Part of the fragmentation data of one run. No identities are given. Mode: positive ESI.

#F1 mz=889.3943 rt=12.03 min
90.9790:76 | 158.9667:456 | 225.1003:103 | 226.9515:999 | 353.0208:73 | 353.1419:64 | 353.2364:64 | 685.4224:65 | 756.5327:110 | 757.5514:92

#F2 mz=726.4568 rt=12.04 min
685.4252:999 | 686.4285:440 | 687.4328:112

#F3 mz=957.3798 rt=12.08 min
226.9492:705 | 237.1083:140 | 291.1196:122 | 293.1301:326 | 294.9364:125 | 295.1132:155 | 295.1474:999 | 296.1487:135 | 297.1233:211 | 756.5242:95

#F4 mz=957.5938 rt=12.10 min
226.9523:528 | 237.1109:160 | 293.1329:171 | 293.1711:104 | 294.9295:150 | 295.1059:89 | 295.1495:999 | 296.1517:169 | 297.1661:221 | 756.5486:148

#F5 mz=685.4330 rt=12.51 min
109.1034:33 | 135.0043:35 | 162.0471:39 | 193.0778:53 | 295.1518:74 | 615.4897:306 | 616.4882:123 | 617.4929:62 | 620.2806:33 | 685.4280:999

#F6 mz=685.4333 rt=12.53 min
95.0869:54 | 123.0461:81 | 135.0039:61 | 181.0822:102 | 230.9880:61 | 295.1419:51 | 615.4914:482 | 616.4956:138 | 617.4908:79 | 685.4282:999

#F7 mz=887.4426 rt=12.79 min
158.9648:173 | 168.9874:60 | 193.0793:56 | 197.1150:63 | 226.9503:999 | 227.9514:139 | 269.1427:64 | 269.2432:53 | 362.1652:66 | 385.1516:62

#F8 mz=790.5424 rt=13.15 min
120.9673:158 | 164.0096:378 | 184.0730:999 | 649.5164:399 | 650.5216:158 | 653.5439:79 | 725.5399:132 | 745.4713:92 | 788.5143:171 | 790.5373:185

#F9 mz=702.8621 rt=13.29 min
158.9693:188 | 184.0769:584 | 226.9539:999 | 294.9435:40 | 362.9336:184 | 430.9121:59

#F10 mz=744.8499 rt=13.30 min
146.9877:69 | 158.9670:123 | 184.0767:185 | 200.9540:999 | 226.9523:369 | 268.9365:114 | 336.9311:536 | 404.9164:307 | 405.9188:83 | 472.8859:121

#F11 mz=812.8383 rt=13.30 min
158.9663:64 | 184.0753:999 | 185.0810:84 | 200.9555:288 | 226.9518:300 | 336.9298:185 | 404.9167:183 | 472.8983:89 | 540.8798:133 | 810.5967:71

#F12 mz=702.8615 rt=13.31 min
90.9827:45 | 125.0041:38 | 158.9660:169 | 184.0724:761 | 185.0802:46 | 200.9518:45 | 226.9505:999 | 294.8619:35 | 362.9220:62

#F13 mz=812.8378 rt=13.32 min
158.9633:94 | 184.0734:999 | 207.9972:65 | 226.9491:320 | 362.9179:70 | 404.9034:102 | 472.8986:148 | 540.8958:140 | 608.8801:168 | 810.5990:287

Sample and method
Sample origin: Mus musculus
MS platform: maXis 4G
Study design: Mice were gavaged with vehicle or bile acids (glycocholic, taurocholic, a mix of novel phenylalanocholic, leucocholic and tyrosocholic acids, and PLT). Feces, blood and gut and liver tissues were sampled to follow bile acid metabolism and distribution.
Run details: treatment: taurocholic acid gavage; material: stomach; extract: methanol-water (7:3)
Data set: Bile acids gavage experiment
